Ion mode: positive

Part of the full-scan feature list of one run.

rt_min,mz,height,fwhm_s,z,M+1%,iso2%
15.21,100.512,3.1e2,50,-,-,-
15.21,469.460,2.3e2,69,-,-,-
15.22,111.020,9.6e2,132,-,-,-
15.22,111.526,2.1e2,54,-,-,-
15.23,139.993,3.3e2,60,-,-,-
15.28,470.474,3.9e2,74,-,-,-
15.28,600.550,2.2e2,7,-,-,-
15.30,184.992,3.4e2,90,-,-,-
15.31,371.106,6.7e2,6,1,38,27
15.31,554.182,3.5e2,6,1,53,43
15.31,614.538,2.6e2,18,-,-,-
15.31,593.280,5.7e2,7,1,39,12
15.31,440.427,2.1e2,11,-,-,-
15.32,582.592,2.5e2,6,-,-,-
15.35,542.472,2.5e2,34,-,-,-
15.36,565.555,2.2e2,14,-,-,-
15.37,507.477,3.3e2,81,-,-,-
15.38,556.484,2.8e2,56,-,-,-
15.40,584.518,2.5e2,22,-,-,-
15.41,532.490,5.9e2,102,-,-,-
15.41,544.489,3.8e2,171,-,-,-
15.41,481.460,3.0e2,84,-,-,-
15.42,494.475,7.9e2,88,1,45,-
15.42,482.472,7.3e2,86,1,39,-
15.42,504.457,4.6e2,189,-,-,-
15.42,502.441,2.6e2,80,-,-,-
15.42,182.973,2.3e2,29,-,-,-
15.42,497.493,3.1e2,28,-,-,-
15.44,506.475,7.2e2,87,-,-,-
15.47,518.475,5.4e2,86,-,-,-
15.50,520.490,8.0e2,97,-,-,-
15.50,598.535,2.2e2,22,-,-,-
15.51,528.447,2.8e2,41,-,-,-
15.51,589.554,2.0e2,27,-,-,-
15.52,570.495,3.0e2,9,-,-,-
15.54,530.472,3.5e2,180,-,-,-
15.56,508.490,8.9e2,88,1,46,-
15.56,484.489,4.9e2,70,-,-,-
15.56,584.519,2.6e2,13,-,-,-
15.57,182.975,2.1e2,8,-,-,-
15.58,510.506,8.5e2,85,-,-,-
15.58,614.551,3.3e2,9,-,-,-
15.58,527.540,2.6e2,27,-,-,-
15.58,496.489,8.1e2,79,1,40,-
15.58,465.423,2.1e2,27,-,-,-
15.62,534.505,8.5e2,163,-,-,-
15.64,528.445,2.6e2,4,-,-,-
15.64,612.558,2.4e2,6,1,52,-
15.64,624.641,2.4e2,33,-,-,-
15.66,516.458,3.0e2,147,-,-,-
15.68,522.506,9.5e2,89,-,-,-
15.68,512.520,5.5e2,92,1,41,-
15.68,573.522,2.4e2,49,-,-,-
15.68,607.605,2.2e2,6,-,-,-
15.68,488.426,2.1e2,133,-,-,-
15.69,498.505,5.1e2,86,-,-,-
15.69,511.508,3.6e2,76,-,-,-
15.69,561.525,3.2e2,51,-,-,-
15.69,524.521,9.0e2,84,-,-,-
15.69,454.431,3.5e2,4,-,-,-
15.70,558.504,4.0e2,164,-,-,-
15.71,499.510,2.1e2,32,-,-,-
15.75,526.535,6.0e2,75,-,-,-
15.75,531.474,2.0e2,53,-,-,-
15.75,546.505,6.3e2,163,-,-,-
15.75,560.521,6.3e2,160,-,-,-
15.75,537.522,4.7e2,141,-,-,-
15.75,572.517,4.6e2,64,-,-,-
15.75,525.525,4.4e2,54,-,-,-
15.75,523.509,4.4e2,65,-,-,-
15.75,542.473,2.4e2,3,-,-,-
15.76,550.536,1.0e3,152,-,-,-
15.76,535.506,4.1e2,163,-,-,-
15.79,536.520,9.9e2,157,-,-,-
15.79,548.521,9.0e2,157,1,47,-
15.79,586.536,4.3e2,76,-,-,-
15.79,533.489,3.1e2,136,-,-,-
15.79,517.459,2.0e2,8,-,-,-
15.80,395.226,3.6e2,7,1,27,57
15.80,505.460,2.5e2,88,-,-,-
15.80,545.492,2.2e2,45,-,-,-
15.80,521.490,3.7e2,168,-,-,-
15.80,932.629,3.6e2,13,1,59,-
15.80,547.508,3.0e2,80,-,-,-
15.81,574.535,6.2e2,151,-,-,-
15.81,540.551,6.2e2,73,-,-,-
15.81,588.552,5.9e2,150,-,-,-
15.81,551.538,4.6e2,149,-,-,-
15.81,454.437,3.1e2,17,-,-,-
15.81,612.553,2.3e2,12,-,-,-
15.81,587.538,2.3e2,52,-,-,-
15.81,436.391,2.0e2,12,-,-,-
15.82,538.536,9.1e2,149,1,44,-
15.82,562.536,8.6e2,152,1,48,-
15.82,570.496,3.7e2,21,-,-,-
15.82,491.439,2.3e2,46,-,-,-
15.82,640.585,2.1e2,16,-,-,-
15.83,565.553,4.4e2,145,-,-,-
15.83,626.575,2.3e2,20,1,63,-
15.84,528.438,3.0e2,35,-,-,-
15.85,553.555,4.1e2,76,-,-,-
15.85,519.476,2.9e2,85,-,-,-
15.85,559.504,2.2e2,42,-,-,-
15.86,575.538,3.0e2,75,-,-,-
15.86,584.526,2.8e2,18,-,-,-
15.86,541.554,2.7e2,38,-,-,-
15.86,573.514,2.3e2,5,-,-,-
15.86,615.562,2.1e2,12,-,-,-
15.86,601.551,2.1e2,19,-,-,-
15.87,596.615,3.2e2,3,-,-,-
15.87,642.592,2.8e2,18,-,-,-
15.87,644.616,2.7e2,5,-,-,-
15.90,614.561,3.9e2,25,-,-,-
15.91,489.416,2.0e2,11,-,-,-
15.91,552.551,9.2e2,128,-,-,-
15.91,576.552,8.2e2,148,-,-,-
15.91,600.550,4.1e2,60,-,-,-
15.91,438.406,2.7e2,165,-,-,-
15.91,584.516,2.5e2,6,-,-,-
15.92,612.560,2.9e2,3,-,-,-
15.92,465.418,2.5e2,29,-,-,-
15.92,542.465,2.4e2,6,-,-,-
15.93,614.550,4.5e2,9,-,-,-
15.96,646.630,3.5e2,40,-,-,-
15.96,589.556,3.2e2,41,-,-,-
15.97,555.570,2.8e2,76,-,-,-
15.97,638.655,2.1e2,8,-,-,-
15.97,674.655,2.1e2,37,-,-,-
15.97,564.551,9.8e2,145,-,-,-
15.97,577.555,3.9e2,89,-,-,-
15.97,628.578,3.2e2,91,-,-,-
15.97,656.594,2.7e2,9,-,-,-
15.97,584.523,2.7e2,9,-,-,-
15.98,566.567,9.1e2,144,-,-,-
15.98,284.301,3.3e2,7,1,23,-
15.98,453.417,2.0e2,20,-,-,-
15.99,610.624,3.2e2,56,-,-,-
16.01,568.580,5.9e2,139,1,45,-
16.01,602.567,5.2e2,149,-,-,-
16.01,479.444,2.6e2,95,-,-,-
16.02,626.580,2.7e2,6,-,-,-
16.02,598.531,2.6e2,6,-,-,-
16.02,612.550,2.6e2,19,1,62,-
16.02,638.663,2.4e2,6,-,-,-
16.02,477.424,2.2e2,49,-,-,-
16.03,590.568,7.4e2,146,-,-,-
16.03,310.314,6.6e2,6,1,24,-
16.03,623.627,2.0e2,9,-,-,-
16.03,448.390,2.0e2,39,-,-,-
16.04,426.402,2.6e2,17,-,-,-
16.04,658.626,2.6e2,65,-,-,-
16.04,489.415,2.2e2,29,-,-,-
16.05,615.549,2.2e2,4,-,-,-
16.05,463.405,2.1e2,22,-,-,-
16.06,578.567,8.7e2,146,1,49,-
16.06,607.605,2.9e2,10,-,-,-
16.07,662.657,2.6e2,52,-,-,-
16.07,596.612,3.5e2,7,-,-,-
16.09,598.536,2.3e2,7,-,-,-
16.09,640.596,2.3e2,12,-,-,-
16.09,672.639,2.2e2,48,-,-,-
16.10,567.570,4.0e2,99,-,-,-
16.10,614.559,3.8e2,7,-,-,-
16.10,603.570,2.8e2,65,-,-,-
16.11,554.565,6.4e2,76,-,-,-
16.11,581.584,3.5e2,94,-,-,-
16.11,624.641,3.0e2,38,-,-,-
16.11,650.655,2.7e2,7,-,-,-
16.11,638.655,2.5e2,34,-,-,-
16.12,525.521,3.2e2,25,-,-,-
16.12,615.555,2.0e2,8,-,-,-
16.13,497.488,2.6e2,68,-,-,-
16.13,529.443,2.1e2,36,-,-,-
16.14,528.433,3.1e2,25,-,-,-
16.14,481.453,2.1e2,3,-,-,-
16.15,608.612,4.8e2,67,-,-,-
16.15,561.520,2.6e2,28,-,-,-
16.16,447.368,2.1e2,6,-,-,-
16.17,477.416,2.3e2,10,-,-,-
16.17,542.464,2.2e2,6,-,-,-
16.17,423.369,2.1e2,49,-,-,-
16.17,716.573,2.1e2,10,1,64,-
16.18,336.328,2.2e2,4,-,-,-
16.18,633.616,2.2e2,58,-,-,-
16.18,685.528,2.6e2,14,-,-,-
16.18,617.586,2.4e2,44,-,-,-
16.18,493.454,2.3e2,33,-,-,-
16.18,516.453,2.2e2,6,-,-,-
16.18,503.434,2.1e2,29,-,-,-
16.19,664.668,2.1e2,39,-,-,-
16.20,591.568,3.6e2,120,-,-,-
16.20,605.586,3.2e2,67,-,-,-
16.20,626.574,2.3e2,10,-,-,-
16.20,531.453,2.1e2,6,-,-,-
16.21,580.582,7.7e2,146,-,-,-
16.22,619.601,2.8e2,68,-,-,-
16.22,479.433,2.4e2,18,-,-,-
16.22,584.516,2.3e2,21,-,-,-
16.22,475.405,2.0e2,43,-,-,-
16.23,650.650,2.7e2,8,-,-,-
